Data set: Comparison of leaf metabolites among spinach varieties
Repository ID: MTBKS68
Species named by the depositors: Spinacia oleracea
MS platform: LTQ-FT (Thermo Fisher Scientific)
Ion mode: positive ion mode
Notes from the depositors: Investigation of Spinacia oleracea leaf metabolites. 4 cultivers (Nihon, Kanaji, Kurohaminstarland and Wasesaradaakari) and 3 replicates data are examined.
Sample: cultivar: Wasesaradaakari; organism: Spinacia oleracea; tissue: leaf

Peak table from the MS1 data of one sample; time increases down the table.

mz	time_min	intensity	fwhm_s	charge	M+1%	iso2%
356.155	16.68	1.5e4	16	-	-	-
249.206	16.68	1.5e4	21	-	-	-
732.270	16.72	1.4e4	11	-	-	-
405.208	16.72	5.6e3	37	-	-	-
710.191	16.77	3.4e4	17	1	36	-
143.118	16.77	6.0e3	12	-	-	-
142.097	16.80	1.4e4	21	-	-	-
212.055	16.80	1.2e4	12	-	-	-
376.034	16.83	3.0e4	255	-	-	-
205.094	16.83	1.3e4	7	-	-	-
352.139	16.83	1.1e4	12	-	-	-
394.323	16.86	1.3e4	16	-	-	-
810.433	16.86	9.3e3	72	1	81	-
380.024	16.86	5.8e3	18	-	-	-
266.232	16.88	4.0e4	28	-	-	-
298.462	16.88	2.0e4	7	-	-	-
239.212	16.88	4.4e3	14	-	-	-
102.549	16.91	2.0e4	8	-	-	-
612.207	16.91	1.4e4	18	-	-	-
294.264	16.91	1.2e4	59	-	-	-
379.038	16.94	2.5e4	63	-	-	-
678.213	16.94	2.2e4	8	-	-	-
607.264	16.94	1.4e4	8	-	-	-
810.879	16.99	1.5e4	239	-	-	-
102.548	16.99	1.1e4	10	-	-	-
409.183	16.99	9.7e3	11	-	-	-
609.300	16.99	7.0e3	20	-	-	-
605.281	17.02	4.7e4	12	1	35	-
224.185	17.02	1.6e4	44	-	-	-
593.207	17.02	1.1e4	11	-	-	-
188.019	17.02	8.0e3	40	-	-	-
205.099	17.05	4.5e4	11	-	-	-
300.201	17.05	1.7e4	7	-	-	-
791.891	17.08	4.1e4	9	-	-	-
406.134	17.08	2.9e4	7	-	-	-
791.391	17.08	2.4e4	7	-	-	-
266.232	17.10	3.8e4	12	-	-	-
324.207	17.10	8.3e3	14	-	-	-
369.165	17.13	1.8e4	7	-	-	-
611.286	17.21	2.0e4	600	-	-	-
386.202	17.21	1.7e4	10	-	-	-
656.349	17.21	1.3e4	9	-	-	-
810.399	17.25	1.3e4	18	-	-	-
378.026	17.25	1.2e4	58	-	-	-
609.263	17.25	1.1e4	61	-	-	-
405.459	17.25	4.5e3	12	-	-	-
473.201	17.28	2.8e4	13	-	-	-
508.238	17.28	2.7e4	13	-	-	-
236.184	17.28	2.3e4	30	-	-	-
304.641	17.28	8.0e3	35	-	-	-
551.351	17.28	7.8e3	22	-	-	-
440.147	17.28	6.6e3	13	-	-	-
1095.674	17.31	4.9e4	8	-	-	-
1095.273	17.31	4.8e4	8	-	-	-
550.176	17.31	3.9e4	18	1	22	-
1095.073	17.31	2.5e4	8	-	-	-
142.097	17.31	1.4e4	23	-	-	-
533.150	17.31	1.1e4	10	-	-	-
541.281	17.35	9.3e3	34	-	-	-
609.258	17.35	8.5e3	29	-	-	-
1152.342	17.35	8.1e3	11	-	-	-
657.142	17.35	7.9e3	9	-	-	-
188.019	17.35	7.3e3	19	-	-	-
377.041	17.38	3.7e4	32	-	-	-
380.032	17.43	5.2e4	39	-	-	-
791.292	17.43	4.7e4	7	2	60	-
791.544	17.43	3.6e4	9	-	-	-
268.081	17.46	3.2e4	6	-	-	-
488.216	17.46	2.7e4	11	-	-	-
1118.721	17.49	2.5e4	60	1	68	-
1102.698	17.49	1.8e4	217	-	-	-
142.097	17.49	1.2e4	9	-	-	-
324.207	17.49	9.5e3	42	-	-	-
285.108	17.52	1.3e4	14	-	-	-
812.421	17.52	5.8e3	19	-	-	-
288.134	17.56	4.1e4	8	-	-	-
389.107	17.56	9.5e3	13	-	-	-
188.019	17.56	5.8e3	14	-	-	-
457.112	17.59	3.8e4	8	-	-	-
239.212	17.59	5.1e3	23	-	-	-
288.134	17.62	4.0e4	9	-	-	-
469.353	17.70	1.6e4	40	-	-	-
818.411	17.70	5.8e3	17	-	-	-
1112.282	17.72	4.6e4	5	-	-	-
1111.880	17.72	4.0e4	7	-	-	-
1112.082	17.72	3.2e4	7	-	-	-
1112.482	17.72	2.9e4	7	-	-	-
369.165	17.72	1.9e4	10	-	-	-
1053.715	17.72	1.6e4	7	3	147	-
266.232	17.76	4.0e4	33	-	-	-
377.041	17.76	3.8e4	53	-	-	-
236.184	17.76	2.5e4	20	-	-	-
376.029	17.76	1.6e4	35	-	-	-
376.042	17.76	1.4e4	27	-	-	-
235.177	17.76	1.3e4	30	-	-	-
1139.650	17.76	8.1e3	37	-	-	-
188.019	17.76	6.3e3	12	-	-	-
540.612	17.79	3.4e4	40	-	-	-
440.148	17.79	2.8e4	9	-	-	-
224.185	17.79	1.3e4	14	-	-	-
